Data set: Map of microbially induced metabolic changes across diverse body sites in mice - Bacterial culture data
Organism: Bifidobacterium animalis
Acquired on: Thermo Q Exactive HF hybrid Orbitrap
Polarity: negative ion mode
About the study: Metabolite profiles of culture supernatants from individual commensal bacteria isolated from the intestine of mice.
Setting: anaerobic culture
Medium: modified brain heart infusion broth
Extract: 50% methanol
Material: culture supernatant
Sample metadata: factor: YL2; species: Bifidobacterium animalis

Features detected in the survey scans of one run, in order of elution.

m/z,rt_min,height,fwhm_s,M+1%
338.134,8.18,1.1e4,4,-
258.069,8.19,6.5e4,3,-
114.019,8.19,5.9e4,4,-
187.071,8.19,4.3e4,3,-
277.121,8.19,2.5e4,5,-
84.009,8.19,1.9e4,25,-
248.904,8.19,1.5e4,15,-
470.260,8.19,1.3e4,3,-
403.218,8.19,1.3e4,6,-
95.025,8.19,1.2e4,3,-
398.202,8.19,1.1e4,5,-
366.213,8.19,1.1e4,4,-
145.061,8.21,6.6e4,5,-
230.113,8.21,5.3e4,3,-
375.187,8.21,3.1e4,6,-
575.336,8.21,2.9e4,5,-
359.192,8.21,2.2e4,4,-
273.108,8.21,1.7e4,4,-
343.124,8.21,1.6e4,3,-
445.228,8.21,1.6e4,5,-
372.137,8.21,1.1e4,4,-
271.090,8.22,9.2e4,3,-
256.129,8.22,7.8e4,3,-
374.155,8.22,7.3e4,4,16
560.237,8.22,5.8e4,3,21
355.197,8.22,5.8e4,3,18
182.056,8.22,2.0e4,2,-
435.186,8.22,1.8e4,5,22
452.249,8.22,1.2e4,2,-
494.221,8.22,1.1e4,4,-
337.150,8.22,1.1e4,3,-
136.909,8.23,8.0e4,5,-
132.867,8.23,6.5e4,5,-
182.896,8.23,4.9e4,5,-
258.914,8.23,4.7e4,3,-
102.948,8.23,4.5e4,3,-
158.846,8.23,4.4e4,5,-
134.864,8.23,4.0e4,3,-
104.953,8.23,3.2e4,3,-
188.932,8.23,3.2e4,3,-
594.250,8.23,2.8e4,4,-
134.865,8.23,2.8e4,6,-
379.170,8.23,2.4e4,5,18
248.959,8.23,2.2e4,8,-
144.943,8.23,2.2e4,3,-
92.928,8.23,1.9e4,4,-
174.864,8.23,1.8e4,6,-
138.906,8.23,1.7e4,6,-
112.963,8.23,1.6e4,15,-
704.305,8.23,1.3e4,5,-
248.886,8.23,1.2e4,6,-
389.202,8.23,1.2e4,5,-
168.875,8.23,1.2e4,6,-
161.842,8.23,1.2e4,6,-
366.129,8.23,1.2e4,5,-
94.925,8.23,1.1e4,6,-
148.061,8.23,1.1e4,3,-
116.920,8.24,7.9e4,5,-
387.113,8.24,4.7e4,4,-
412.218,8.24,4.3e4,7,21
486.255,8.24,1.1e4,4,-
302.134,8.26,9.5e4,5,13
318.165,8.26,8.6e4,3,-
388.171,8.26,5.2e4,3,-
257.074,8.26,3.6e4,5,-
277.085,8.26,2.8e4,3,-
502.773,8.26,2.1e4,2,64
498.255,8.26,1.9e4,3,-
372.187,8.26,1.7e4,4,-
642.320,8.26,1.7e4,3,-
740.320,8.26,1.5e4,4,32
419.213,8.26,1.1e4,5,-
323.027,8.27,6.9e4,4,9
171.077,8.27,2.8e4,5,-
477.281,8.27,2.2e4,3,-
420.197,8.27,1.6e4,5,-
347.164,8.27,1.5e4,3,-
358.171,8.27,1.3e4,4,-
429.197,8.27,1.3e4,4,-
456.244,8.27,1.1e4,5,-
332.145,8.28,6.0e4,6,-
331.161,8.28,4.7e4,7,11
569.291,8.28,3.4e4,4,-
300.119,8.28,2.1e4,3,-
312.116,8.28,1.6e4,3,-
663.299,8.28,1.3e4,7,-
167.996,8.28,1.2e4,4,-
224.076,8.28,1.2e4,6,-
263.069,8.30,2.7e4,4,-
511.265,8.30,1.7e4,2,-
232.025,8.30,1.5e4,4,-
573.265,8.30,1.1e4,7,-
399.271,8.31,1.4e4,4,-
327.166,8.31,1.2e4,4,-
301.150,8.32,9.0e4,3,-
514.249,8.32,5.8e4,3,-
560.255,8.32,5.0e4,3,24
245.970,8.32,4.3e4,2,-
236.014,8.32,4.2e4,4,-
484.239,8.32,3.9e4,6,21
380.228,8.32,3.6e4,7,24
216.098,8.32,2.6e4,2,-
406.181,8.32,2.4e4,4,-
309.108,8.32,2.4e4,2,-
147.042,8.32,2.3e4,2,-
165.018,8.32,2.3e4,4,-
101.072,8.32,1.9e4,3,-
361.171,8.32,1.9e4,5,-
405.197,8.32,1.9e4,3,-
645.307,8.32,1.6e4,4,-
417.197,8.32,1.6e4,12,-
405.205,8.32,1.5e4,4,-
171.910,8.32,1.3e4,2,-
147.029,8.32,1.3e4,4,-
573.286,8.32,1.2e4,2,-
580.257,8.32,1.1e4,3,-
407.165,8.32,1.1e4,2,-
333.148,8.32,1.0e4,6,-
685.315,8.33,1.0e5,3,63
290.134,8.33,9.4e4,3,-
543.276,8.33,7.2e4,3,23
373.171,8.33,5.5e4,6,15
360.140,8.33,5.1e4,3,-
245.042,8.33,4.7e4,3,-
244.986,8.33,4.6e4,3,-
463.148,8.33,4.4e4,2,-
188.103,8.33,3.9e4,2,-
173.092,8.33,3.3e4,4,-
88.040,8.33,3.3e4,3,-
274.139,8.33,3.2e4,3,-
489.200,8.33,3.0e4,3,-
716.344,8.33,2.9e4,3,-
371.192,8.33,2.4e4,3,-
501.229,8.33,2.3e4,3,-
296.064,8.33,1.6e4,17,-
340.197,8.33,1.6e4,5,-
458.223,8.33,1.4e4,3,-
445.192,8.33,1.4e4,7,-
500.234,8.33,1.4e4,4,-
405.249,8.33,1.3e4,3,-
475.202,8.34,8.0e4,3,22
202.082,8.34,6.1e4,2,-
213.048,8.34,5.4e4,3,-
502.213,8.34,3.2e4,3,22
295.092,8.34,1.1e4,4,-
172.867,8.36,1.1e5,5,-
180.899,8.36,6.6e4,5,-
102.956,8.36,5.4e4,4,-
428.213,8.36,5.1e4,3,-
604.245,8.36,5.0e4,3,27
136.909,8.36,3.9e4,9,-
431.176,8.36,2.9e4,4,24
287.135,8.36,2.9e4,3,-
258.914,8.36,2.8e4,4,-
158.846,8.36,2.7e4,10,-
188.932,8.36,2.2e4,6,-
413.163,8.36,2.1e4,4,-
144.943,8.36,1.7e4,5,-
182.896,8.36,1.7e4,5,-
336.130,8.36,1.6e4,4,-
174.864,8.36,1.5e4,4,-
104.953,8.36,1.4e4,4,-
444.208,8.36,1.3e4,5,-
457.192,8.36,1.2e4,5,-
138.906,8.36,1.1e4,5,-
433.192,8.36,1.1e4,6,-
371.264,8.37,5.6e4,6,20
573.250,8.37,2.9e4,3,-
157.011,8.37,2.3e4,7,-
572.266,8.37,1.9e4,3,-
100.914,8.37,1.4e4,7,-
174.087,8.38,9.8e4,2,-
131.082,8.38,4.5e4,3,-
613.263,8.38,4.3e4,3,21
628.307,8.38,3.1e4,5,37
460.203,8.38,1.9e4,3,-
113.008,8.38,1.8e4,22,-
100.952,8.38,1.2e4,7,-
317.145,8.38,1.2e4,6,-
243.059,8.39,7.8e4,3,-
232.093,8.39,7.1e4,2,-
385.255,8.39,2.8e4,3,-
145.098,8.39,2.7e4,5,-
335.132,8.39,2.4e4,3,-
188.103,8.39,2.4e4,3,-
288.119,8.39,1.7e4,5,-
463.265,8.39,1.1e4,5,-
302.134,8.39,1.1e4,6,-
284.135,8.41,8.8e4,2,-
566.748,8.41,3.0e4,3,45
134.865,8.41,1.3e4,14,-
115.944,8.41,1.3e4,25,-
117.919,8.42,6.7e4,7,-
586.282,8.42,5.3e4,4,27
461.187,8.42,4.9e4,4,19
660.308,8.42,3.1e4,5,32
327.166,8.42,3.0e4,2,-
346.054,8.42,2.5e4,4,-
273.069,8.42,1.9e4,3,-
117.924,8.42,1.7e4,14,-
